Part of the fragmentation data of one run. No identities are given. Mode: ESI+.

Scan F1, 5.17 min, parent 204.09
Dominant, > 40 %: 186.032, 204.094. Intermediate, 10–40 %: 125.940, 162.039, 167.944, 176.072, 187.034. Minor, ≤ 10 %: 130.033, 138.116, 158.058.

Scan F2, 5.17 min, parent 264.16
Dominant, > 40 %: 246.079. Intermediate, 10–40 %: 218.040, 220.106, 247.081. Minor, ≤ 10 %: 204.148, 206.202, 222.095, 228.144, 232.197, 236.149.

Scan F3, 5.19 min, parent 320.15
Dominant, > 40 %: 302.046. Intermediate, 10–40 %: 276.149, 302.991. Minor, ≤ 10 %: 230.126, 246.130, 258.259, 274.093, 278.067, 284.142.

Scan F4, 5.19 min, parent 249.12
Dominant, > 40 %: 231.075. Intermediate, 10–40 %: 203.055, 205.065, 232.038. Minor, ≤ 10 %: 187.093, 189.129, 204.050, 207.188, 220.921, 230.192.

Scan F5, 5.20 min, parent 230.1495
Dominant, > 40 %: 212.010. Intermediate, 10–40 %: 113.984, 169.970, 184.087, 185.028, 186.035, 188.059, 194.139, 201.987, 213.094.

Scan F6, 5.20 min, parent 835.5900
Dominant, > 40 %: 773.269, 817.182, 817.855. Intermediate, 10–40 %: 360.157, 437.120, 717.785, 727.918, 755.013, 768.655, 790.863.

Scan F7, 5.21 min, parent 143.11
Dominant, > 40 %: 124.973. Intermediate, 10–40 %: 82.898, 97.029, 98.931, 99.901, 101.877, 110.901, 114.895. Minor, ≤ 10 %: 84.978, 97.993.

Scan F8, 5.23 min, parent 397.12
Dominant, > 40 %: 379.077. Intermediate, 10–40 %: 360.940, 380.026. Minor, ≤ 10 %: 332.985, 335.242, 337.213, 350.973, 353.117, 362.004, 378.175.

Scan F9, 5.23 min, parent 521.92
Dominant, > 40 %: 503.112, 504.075. Intermediate, 10–40 %: 459.090, 476.116, 477.169, 478.080, 486.067, 486.897, 505.035. Minor, ≤ 10 %: 484.970.

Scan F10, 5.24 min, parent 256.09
Dominant, > 40 %: 101.945, 149.966, 182.047, 238.038. Intermediate, 10–40 %: 102.995, 180.015, 196.139, 210.196, 237.178, 239.092.

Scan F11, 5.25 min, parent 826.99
Dominant, > 40 %: 557.112, 764.200, 782.119, 790.095, 807.957, 808.981. Intermediate, 10–40 %: 605.494, 754.122, 809.680, 827.000.

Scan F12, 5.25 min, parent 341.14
Dominant, > 40 %: 323.018. Intermediate, 10–40 %: 294.989, 297.041, 305.046, 322.182, 324.075. Minor, ≤ 10 %: 277.044, 281.059, 296.088, 308.985.

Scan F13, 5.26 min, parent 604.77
Dominant, > 40 %: 586.069, 587.086. Intermediate, 10–40 %: 550.619, 558.290, 560.193, 561.170, 568.081, 569.036, 588.079, 596.016.

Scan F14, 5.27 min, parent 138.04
Dominant, > 40 %: 95.858, 109.939, 119.914. Intermediate, 10–40 %: 81.987, 94.874, 96.911, 110.977, 121.039. Minor, ≤ 10 %: 93.975, 122.890.

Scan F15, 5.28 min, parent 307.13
Dominant, > 40 %: 289.100. Intermediate, 10–40 %: 245.091, 261.139, 262.150, 263.217, 288.172, 290.153. Minor, ≤ 10 %: 246.117, 247.204, 271.053.

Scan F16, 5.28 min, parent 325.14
Dominant, > 40 %: 268.135, 307.074. Intermediate, 10–40 %: 269.101, 279.159, 281.127, 308.060. Minor, ≤ 10 %: 263.133, 280.059, 289.061, 297.088.

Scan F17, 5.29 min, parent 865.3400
Dominant, > 40 %: 387.120, 597.267, 647.243, 743.426, 776.905, 821.224, 846.306, 847.172, 848.142. Intermediate, 10–40 %: 803.085.

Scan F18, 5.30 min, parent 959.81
Dominant, > 40 %: 941.207, 959.799. Intermediate, 10–40 %: 601.975, 639.110, 730.241, 843.613, 887.071, 891.348, 914.052, 923.025.

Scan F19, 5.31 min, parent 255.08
Dominant, > 40 %: 101.950, 179.922, 237.063. Intermediate, 10–40 %: 84.006, 102.937, 180.980, 209.023, 222.089, 236.097. Minor, ≤ 10 %: 238.040.

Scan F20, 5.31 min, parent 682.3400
Dominant, > 40 %: 664.198, 665.126. Intermediate, 10–40 %: 601.966, 638.242, 646.136, 646.971. Minor, ≤ 10 %: 619.118, 628.388, 629.109, 663.349.

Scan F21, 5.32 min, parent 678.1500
Dominant, > 40 %: 659.214, 660.120. Intermediate, 10–40 %: 594.848, 615.340, 616.177, 624.094, 633.420, 634.372, 641.876, 643.072.

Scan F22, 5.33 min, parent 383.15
Dominant, > 40 %: 365.019. Intermediate, 10–40 %: 337.063, 339.143, 347.103, 366.026. Minor, ≤ 10 %: 321.021, 323.068, 337.921, 341.188, 373.744.

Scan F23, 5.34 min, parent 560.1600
Dominant, > 40 %: 542.115. Intermediate, 10–40 %: 480.069, 507.073, 514.981, 516.170, 524.052, 524.923, 541.160, 543.110, 550.831.

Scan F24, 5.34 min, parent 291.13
Dominant, > 40 %: 273.130. Intermediate, 10–40 %: 272.011, 274.031. Minor, ≤ 10 %: 128.029, 166.118, 209.151, 232.234, 245.144, 246.163, 247.092.

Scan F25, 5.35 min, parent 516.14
Dominant, > 40 %: 498.142. Intermediate, 10–40 %: 470.178, 472.110, 480.204, 481.009, 497.171, 499.108. Minor, ≤ 10 %: 454.271, 471.219, 473.137.

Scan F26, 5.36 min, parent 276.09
Dominant, > 40 %: 258.121. Intermediate, 10–40 %: 214.238, 216.003, 230.012, 232.119, 233.998, 240.248, 257.085, 258.976. Minor, ≤ 10 %: 245.173.

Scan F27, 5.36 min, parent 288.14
Dominant, > 40 %: 168.067, 252.089, 270.093. Intermediate, 10–40 %: 234.073, 244.068, 271.047, 288.143. Minor, ≤ 10 %: 151.160, 242.111, 243.126.

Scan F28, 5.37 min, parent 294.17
Dominant, > 40 %: 276.104. Intermediate, 10–40 %: 230.128, 248.107, 250.248, 277.059. Minor, ≤ 10 %: 232.169, 234.254, 249.125, 258.126, 266.208.

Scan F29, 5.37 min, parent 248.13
Dominant, > 40 %: 230.101. Intermediate, 10–40 %: 187.992, 202.010, 204.117, 205.087, 206.096, 220.160, 231.058. Minor, ≤ 10 %: 215.995, 217.186.

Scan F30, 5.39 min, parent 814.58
Dominant, > 40 %: 796.315. Intermediate, 10–40 %: 614.590, 734.134, 778.263, 795.690. Minor, ≤ 10 %: 266.132, 629.172, 672.280, 728.896, 742.147.

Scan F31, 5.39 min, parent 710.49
Dominant, > 40 %: 692.160, 693.018. Intermediate, 10–40 %: 549.938, 651.188, 666.294, 675.160, 680.708, 689.737, 691.585, 700.806.

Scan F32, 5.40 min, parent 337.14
Dominant, > 40 %: 319.145. Intermediate, 10–40 %: 291.240, 293.112, 301.265, 318.238, 320.146. Minor, ≤ 10 %: 275.052, 277.090, 292.054, 308.988.

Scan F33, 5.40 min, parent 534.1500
Dominant, > 40 %: 516.117. Intermediate, 10–40 %: 489.085, 490.204, 498.314, 499.051, 515.207, 517.167. Minor, ≤ 10 %: 472.158, 473.249, 480.914.

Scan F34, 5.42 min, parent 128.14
Dominant, > 40 %: 110.994. Intermediate, 10–40 %: 71.966, 82.920, 101.062. Minor, ≤ 10 %: 74.021, 84.947, 85.916, 99.886, 109.892.

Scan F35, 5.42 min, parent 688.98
Dominant, > 40 %: 670.064, 671.080. Intermediate, 10–40 %: 607.058, 609.290, 629.310, 643.343, 644.137, 653.045, 654.197, 679.799.

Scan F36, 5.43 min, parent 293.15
Dominant, > 40 %: 275.071. Intermediate, 10–40 %: 231.080, 247.116, 249.105, 274.182, 276.045. Minor, ≤ 10 %: 205.011, 220.181, 248.081, 257.158.

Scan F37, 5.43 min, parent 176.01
Dominant, > 40 %: 157.959. Intermediate, 10–40 %: 130.016, 133.884, 148.068, 155.019, 159.030. Minor, ≤ 10 %: 109.852, 114.966, 133.105, 147.006.

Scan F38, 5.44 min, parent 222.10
Dominant, > 40 %: 148.016. Intermediate, 10–40 %: 102.015, 204.048. Minor, ≤ 10 %: 129.985, 158.062, 179.914, 203.072.

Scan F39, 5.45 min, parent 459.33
Dominant, > 40 %: 441.050, 442.052. Intermediate, 10–40 %: 413.084, 422.924. Minor, ≤ 10 %: 387.161, 414.191, 415.212, 424.052, 431.241, 450.533.

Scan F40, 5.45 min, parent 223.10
Dominant, > 40 %: 147.961, 149.036, 205.054. Intermediate, 10–40 %: 101.940, 129.989, 162.980, 176.941, 204.014. Minor, ≤ 10 %: 103.025, 178.121.

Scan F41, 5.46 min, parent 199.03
Dominant, > 40 %: 82.919, 96.954, 157.954, 181.061. Intermediate, 10–40 %: 68.887, 81.005, 94.941, 106.934, 111.003, 121.057.

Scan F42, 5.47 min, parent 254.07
Dominant, > 40 %: 102.009, 236.054. Intermediate, 10–40 %: 83.920, 162.053, 179.934, 235.051, 237.086. Minor, ≤ 10 %: 129.932, 208.022, 218.140.

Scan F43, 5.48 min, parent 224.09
Dominant, > 40 %: 147.995, 149.989, 206.037. Intermediate, 10–40 %: 101.934, 149.047, 178.110, 182.997, 196.133, 205.150, 207.143.

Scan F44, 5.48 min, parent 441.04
Dominant, > 40 %: 422.189, 423.037. Intermediate, 10–40 %: 395.079, 397.153, 404.051, 405.092, 424.067. Minor, ≤ 10 %: 377.115, 379.160, 396.150.

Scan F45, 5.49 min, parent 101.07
Dominant, > 40 %: 82.912. Intermediate, 10–40 %: 55.927, 72.981, 73.900. Minor, ≤ 10 %: 71.964, 83.912.

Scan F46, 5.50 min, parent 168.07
Dominant, > 40 %: 125.934, 149.905. Intermediate, 10–40 %: 97.965, 139.990, 150.960. Minor, ≤ 10 %: 110.025, 111.022, 112.064, 123.996, 137.950.

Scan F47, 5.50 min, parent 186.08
Dominant, > 40 %: 168.065. Intermediate, 10–40 %: 125.870, 144.055. Minor, ≤ 10 %: 87.892, 98.093, 127.055, 130.058, 140.061, 142.013, 168.991.

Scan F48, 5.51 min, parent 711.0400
Dominant, > 40 %: 693.034. Intermediate, 10–40 %: 629.324, 665.202, 674.224, 675.150, 678.170, 692.133, 694.316. Minor, ≤ 10 %: 631.326, 657.007.

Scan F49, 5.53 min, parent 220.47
Dominant, > 40 %: 201.999, 203.090. Intermediate, 10–40 %: 160.123, 174.031, 175.001, 176.189, 177.079, 178.089, 192.098, 193.149.

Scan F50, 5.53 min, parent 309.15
Dominant, > 40 %: 291.132. Intermediate, 10–40 %: 263.029, 264.135, 265.147, 290.146, 292.073. Minor, ≤ 10 %: 247.123, 248.114, 250.169, 273.098.

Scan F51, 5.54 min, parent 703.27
Dominant, > 40 %: 685.064. Intermediate, 10–40 %: 641.200, 659.232, 667.060, 685.893, 686.417. Minor, ≤ 10 %: 462.349, 629.958, 668.309, 694.268.

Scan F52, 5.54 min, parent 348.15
Dominant, > 40 %: 330.052, 331.047. Intermediate, 10–40 %: 302.054, 303.159, 304.144, 312.228, 312.992. Minor, ≤ 10 %: 286.105, 320.198, 329.217.

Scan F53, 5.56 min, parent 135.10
Dominant, > 40 %: 72.904, 88.884, 116.975.

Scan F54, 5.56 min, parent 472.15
Dominant, > 40 %: 453.062, 454.084, 454.966. Intermediate, 10–40 %: 436.073, 437.277. Minor, ≤ 10 %: 392.070, 410.181, 426.227, 428.091, 435.141.

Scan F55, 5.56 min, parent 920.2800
Dominant, > 40 %: 752.158, 875.257, 884.206, 901.206, 902.071. Intermediate, 10–40 %: 391.056, 429.148, 753.809, 876.392, 885.048.

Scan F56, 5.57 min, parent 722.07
Dominant, > 40 %: 704.092. Intermediate, 10–40 %: 642.311, 659.956, 676.356, 678.256, 685.916, 686.839, 703.023, 705.027, 712.623.

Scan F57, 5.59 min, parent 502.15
Dominant, > 40 %: 484.107, 485.085. Intermediate, 10–40 %: 458.148, 466.053, 466.955, 483.282. Minor, ≤ 10 %: 438.985, 440.077, 449.124, 456.190.

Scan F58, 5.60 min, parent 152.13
Dominant, > 40 %: 82.893, 109.937, 133.984, 135.009. Intermediate, 10–40 %: 110.981, 123.999. Minor, ≤ 10 %: 96.048, 109.116, 112.118, 124.883.

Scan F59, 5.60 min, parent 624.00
Dominant, > 40 %: 605.095, 606.178. Intermediate, 10–40 %: 579.308, 580.312, 588.256, 607.133. Minor, ≤ 10 %: 562.071, 577.066, 587.194, 590.976.

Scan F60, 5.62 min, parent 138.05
Dominant, > 40 %: 96.024, 110.059. Intermediate, 10–40 %: 72.045, 82.075, 94.975, 96.866, 111.095, 119.863, 121.092. Minor, ≤ 10 %: 81.069.

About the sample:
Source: Ircinia campana
Mass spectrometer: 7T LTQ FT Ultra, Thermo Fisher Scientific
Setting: near-shore hard bottom reef
Material: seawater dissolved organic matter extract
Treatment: exhalent seawater
Method: reverse phase LC, positive ESI, FT-ICR
Dataset: MetaboLights MTBLS281 - GNPS Sponge exhalent seawater contains a unique chemical profile of dissolved organic matter
Repository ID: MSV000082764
